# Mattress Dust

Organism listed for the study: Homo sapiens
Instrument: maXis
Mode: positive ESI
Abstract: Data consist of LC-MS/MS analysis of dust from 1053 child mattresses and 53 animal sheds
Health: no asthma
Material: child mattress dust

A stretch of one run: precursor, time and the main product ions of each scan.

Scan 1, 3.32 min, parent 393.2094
149.024 109
393.210 999

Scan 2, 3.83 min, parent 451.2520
114.093 73
209.163 107
226.190 70
228.163 64
321.260 43
322.248 144
340.257 31
435.335 175
436.328 30
451.252 999

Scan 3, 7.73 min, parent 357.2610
282.274 82
296.295 253
357.260 999

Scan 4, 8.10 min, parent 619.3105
499.356 51
500.360 39
617.365 39
619.311 999

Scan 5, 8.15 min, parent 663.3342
543.386 53
544.396 48
663.335 999

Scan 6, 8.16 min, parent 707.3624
606.416 45
707.361 999

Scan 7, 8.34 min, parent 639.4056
553.296 45
639.406 999

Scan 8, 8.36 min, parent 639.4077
639.407 999

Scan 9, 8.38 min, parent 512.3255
133.087 114
144.076 59
166.088 79
177.115 108
257.250 37
289.168 35
333.187 59
375.197 38
509.312 47
509.353 45
509.820 37
512.325 999

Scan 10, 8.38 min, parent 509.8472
111.043 65
117.094 79
133.087 197
144.078 141
175.097 57
177.115 113
221.139 61
243.122 92
289.160 109
333.188 141
377.215 127
381.182 59
421.215 95
487.311 59
507.330 999
508.332 456

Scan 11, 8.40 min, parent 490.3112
133.085 63
144.076 58
166.087 39
177.114 50
189.044 32
221.137 56
289.162 60
333.188 103
375.201 48
377.214 48
399.276 37
419.229 31
481.258 33
487.303 68
487.808 79
490.310 999

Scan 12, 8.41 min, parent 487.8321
122.064 420
124.081 347
133.085 662
144.076 573
166.091 255
177.112 466
221.140 429
333.191 999
334.189 224
377.220 437
378.232 289
420.228 295
463.241 232

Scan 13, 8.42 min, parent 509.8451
133.086 23
171.061 17
421.217 37
434.205 17
507.328 999
508.330 341

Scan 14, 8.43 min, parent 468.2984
133.085 116
144.077 51
166.090 46
177.112 80
277.095 48
331.172 32
333.189 47
377.215 41
465.287 77
465.797 61
466.298 43
468.297 999

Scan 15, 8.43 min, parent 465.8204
133.085 113
144.075 71
156.079 53
166.089 48
171.071 51
177.109 221
199.095 52
216.093 55
289.159 50
333.191 127
377.199 64
377.209 166
391.186 49
463.302 999
464.305 708

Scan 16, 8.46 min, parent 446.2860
133.083 106
144.077 78
177.113 82
333.182 66
421.238 54
437.234 100
446.285 999

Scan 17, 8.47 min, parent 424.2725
133.087 141
144.075 111
177.113 120
324.328 206
333.189 93
385.180 132
421.769 100
424.271 999

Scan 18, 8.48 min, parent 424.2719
324.326 999
385.172 72
424.269 183

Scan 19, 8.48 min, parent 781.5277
778.558 17
781.528 999

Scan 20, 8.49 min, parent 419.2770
293.138 52
419.274 999

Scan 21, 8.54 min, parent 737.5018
737.501 999

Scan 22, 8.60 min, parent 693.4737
605.401 38
693.475 999

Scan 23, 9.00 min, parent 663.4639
663.464 999

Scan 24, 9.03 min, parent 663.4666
663.465 999

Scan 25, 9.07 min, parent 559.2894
142.939 41
439.339 79
479.325 37
557.357 44
559.290 999

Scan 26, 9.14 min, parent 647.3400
283.261 63
527.403 56
528.402 35
647.341 999

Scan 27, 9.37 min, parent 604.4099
603.408 999
604.410 438

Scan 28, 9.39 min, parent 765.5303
765.532 999

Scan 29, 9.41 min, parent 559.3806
499.361 27
559.380 999

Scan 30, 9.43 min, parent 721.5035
721.349 13
721.504 999
